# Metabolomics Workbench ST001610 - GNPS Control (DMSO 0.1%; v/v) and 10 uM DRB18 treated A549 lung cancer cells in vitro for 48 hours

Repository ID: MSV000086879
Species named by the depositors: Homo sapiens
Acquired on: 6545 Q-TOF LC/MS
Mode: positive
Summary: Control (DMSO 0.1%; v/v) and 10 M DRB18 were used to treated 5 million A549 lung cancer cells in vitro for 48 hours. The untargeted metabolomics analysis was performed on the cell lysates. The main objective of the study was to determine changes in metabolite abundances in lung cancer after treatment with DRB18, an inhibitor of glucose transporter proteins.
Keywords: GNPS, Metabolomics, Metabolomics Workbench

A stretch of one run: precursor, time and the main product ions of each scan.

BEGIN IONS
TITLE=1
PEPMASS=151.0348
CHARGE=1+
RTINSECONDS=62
66.018 999
66.932 28
67.020 208
68.015 226
68.982 998
69.951 27
69.983 122
70.981 151
82.013 32
83.010 23
109.958 45
110.009 469
111.011 47
112.005 126
128.018 20
END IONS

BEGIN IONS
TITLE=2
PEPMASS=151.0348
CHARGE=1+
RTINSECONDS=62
66.018 893
67.019 125
68.015 179
68.982 999
69.983 198
70.980 139
82.012 35
83.013 42
110.008 564
111.010 89
112.008 122
END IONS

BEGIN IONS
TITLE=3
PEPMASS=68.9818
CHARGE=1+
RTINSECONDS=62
55.052 831
56.965 972
62.482 847
65.964 999
END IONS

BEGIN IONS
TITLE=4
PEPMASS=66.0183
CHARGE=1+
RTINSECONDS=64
49.998 28
50.988 279
51.985 709
53.018 445
55.512 71
56.964 37
57.487 33
60.511 999
61.012 222
64.002 96
66.017 74
END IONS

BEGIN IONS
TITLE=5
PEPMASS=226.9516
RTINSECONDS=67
90.976 315
158.964 560
226.952 999
END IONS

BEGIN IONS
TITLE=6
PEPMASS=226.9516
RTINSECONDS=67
90.977 294
158.964 465
182.959 23
226.952 999
END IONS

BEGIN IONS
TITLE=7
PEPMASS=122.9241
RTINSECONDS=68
52.408 30
84.960 182
122.924 999
END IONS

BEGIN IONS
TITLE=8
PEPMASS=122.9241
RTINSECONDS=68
84.959 85
122.924 999
END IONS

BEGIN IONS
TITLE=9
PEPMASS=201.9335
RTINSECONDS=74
201.934 999
201.964 143
END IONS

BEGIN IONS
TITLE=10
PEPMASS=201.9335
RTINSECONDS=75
140.916 25
186.075 57
201.933 999
END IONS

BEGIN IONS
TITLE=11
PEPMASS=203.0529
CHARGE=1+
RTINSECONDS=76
56.047 34
86.096 494
98.033 68
104.105 49
146.982 999
203.054 143
END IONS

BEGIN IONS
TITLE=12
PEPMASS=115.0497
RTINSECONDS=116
72.080 255
73.037 38
88.929 8
97.030 14
98.019 7
115.050 999
END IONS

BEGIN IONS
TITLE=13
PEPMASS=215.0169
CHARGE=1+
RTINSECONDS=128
60.047 175
100.078 337
100.990 992
109.042 569
110.064 623
112.077 999
114.057 842
136.930 631
145.009 421
156.976 588
168.961 337
181.004 569
199.025 465
215.019 677
END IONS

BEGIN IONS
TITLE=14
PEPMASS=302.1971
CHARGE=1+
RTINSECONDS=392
57.069 84
67.055 41
76.040 24
81.068 66
83.082 44
84.078 36
85.063 71
103.089 33
104.008 43
111.043 61
123.113 77
136.002 28
136.065 23
137.060 41
145.048 118
162.074 507
163.077 55
184.075 28
202.108 999
203.109 59
206.914 26
216.081 50
216.893 37
246.134 47
271.109 27
302.197 901
END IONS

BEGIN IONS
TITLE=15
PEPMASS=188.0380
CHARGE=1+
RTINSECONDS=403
55.052 50
56.051 90
58.996 92
59.996 28
84.043 999
85.049 37
86.005 82
86.989 192
96.047 30
97.010 57
100.021 27
101.949 33
105.000 226
108.044 49
109.052 39
114.037 82
132.010 43
135.043 72
141.007 33
142.032 147
144.025 69
161.036 31
END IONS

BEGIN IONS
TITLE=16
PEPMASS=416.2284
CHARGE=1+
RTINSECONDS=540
67.055 37
72.081 26
102.090 50
123.116 88
129.027 37
133.049 55
145.047 51
145.095 22
162.075 73
164.035 28
177.033 23
202.108 999
203.112 164
273.145 25
284.180 22
313.066 29
313.983 25
374.274 22
416.228 244
END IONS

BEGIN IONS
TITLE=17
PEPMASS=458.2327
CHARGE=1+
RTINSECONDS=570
56.047 28
60.079 131
114.089 38
127.033 64
137.044 28
143.090 27
171.113 35
184.090 81
185.095 56
186.108 79
193.045 89
197.039 83
211.096 32
214.030 36
228.119 60
229.127 50
233.143 28
241.114 30
301.139 83
319.148 71
337.152 96
338.167 51
355.166 34
381.144 58
396.227 114
397.235 61
414.242 999
415.243 278
END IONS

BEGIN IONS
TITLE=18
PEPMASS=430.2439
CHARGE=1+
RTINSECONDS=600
84.078 30
102.090 72
115.038 33
123.115 165
133.085 21
139.110 51
159.068 42
160.070 29
176.086 23
178.090 33
186.075 22
216.124 999
217.126 93
218.127 24
242.137 37
243.148 26
430.245 185
END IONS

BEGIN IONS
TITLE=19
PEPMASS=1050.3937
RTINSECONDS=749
1045.676 22
1046.640 20
1046.696 22
1047.763 27
1048.030 26
1048.287 22
1048.440 27
1048.830 24
1050.379 999
END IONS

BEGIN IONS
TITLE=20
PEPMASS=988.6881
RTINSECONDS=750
982.557 20
983.985 21
985.713 27
985.899 21
985.925 21
986.085 24
986.265 34
986.972 34
987.041 22
988.693 999
END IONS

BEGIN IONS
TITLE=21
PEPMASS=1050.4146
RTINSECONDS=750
1045.957 713
1046.974 681
1047.302 999
1047.388 807
1047.543 588
1047.715 573
1047.837 589
1048.232 619
1048.430 606
END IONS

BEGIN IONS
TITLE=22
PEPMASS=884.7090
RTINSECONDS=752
843.012 36
876.408 41
879.905 34
880.056 38
880.392 33
881.584 41
881.705 43
881.762 41
882.527 45
883.003 61
883.126 31
884.718 999
END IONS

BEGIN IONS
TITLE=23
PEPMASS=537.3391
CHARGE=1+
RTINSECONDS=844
60.080 33
86.097 23
104.106 310
105.109 63
125.000 24
184.074 999
185.076 195
519.324 74
520.325 30
END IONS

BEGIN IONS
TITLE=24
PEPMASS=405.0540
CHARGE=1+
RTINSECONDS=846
62.057 15
71.081 27
98.057 12
99.082 15
137.043 26
143.048 35
169.037 16
183.110 27
184.028 19
184.071 21
185.038 17
197.192 18
213.086 18
216.002 13
219.001 45
220.995 17
250.976 22
252.979 30
262.076 51
295.027 12
309.180 15
310.109 15
328.013 129
329.015 26
330.005 59
364.376 16
373.125 16
405.055 999
END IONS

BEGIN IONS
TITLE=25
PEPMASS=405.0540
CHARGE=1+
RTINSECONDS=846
100.108 9
132.013 10
140.100 13
145.063 12
153.130 13
155.080 14
161.062 9
165.048 19
167.072 9
184.032 17
184.070 29
185.048 26
186.027 13
186.042 23
219.000 10
249.975 9
262.084 13
263.083 12
295.033 20
296.045 19
307.210 9
328.013 123
329.014 32
330.014 71
331.009 15
370.284 10
373.139 11
405.054 999
END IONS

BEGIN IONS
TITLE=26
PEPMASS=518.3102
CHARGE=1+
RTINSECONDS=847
62.060 21
86.096 42
104.107 493
105.111 38
131.085 23
146.982 46
183.117 21
184.074 999
185.073 32
285.221 33
359.255 60
459.247 104
460.246 38
502.331 20
518.317 27
END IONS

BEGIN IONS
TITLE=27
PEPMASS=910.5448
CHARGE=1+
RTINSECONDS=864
104.106 279
184.073 369
478.326 43
496.340 999
497.341 266
498.342 48
END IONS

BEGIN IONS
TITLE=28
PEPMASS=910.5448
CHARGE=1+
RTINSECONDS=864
104.106 373
105.109 29
184.073 328
185.081 20
237.223 25
359.259 22
478.329 57
496.341 999
497.341 252
498.342 48
END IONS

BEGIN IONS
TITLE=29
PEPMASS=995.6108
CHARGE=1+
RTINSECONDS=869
104.106 218
184.074 193
359.257 123
478.329 34
496.340 999
497.342 262
498.346 40
END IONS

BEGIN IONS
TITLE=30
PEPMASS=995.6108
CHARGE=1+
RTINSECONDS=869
104.107 206
184.073 184
359.257 123
478.328 74
496.341 999
497.344 264
498.347 41
500.273 23
END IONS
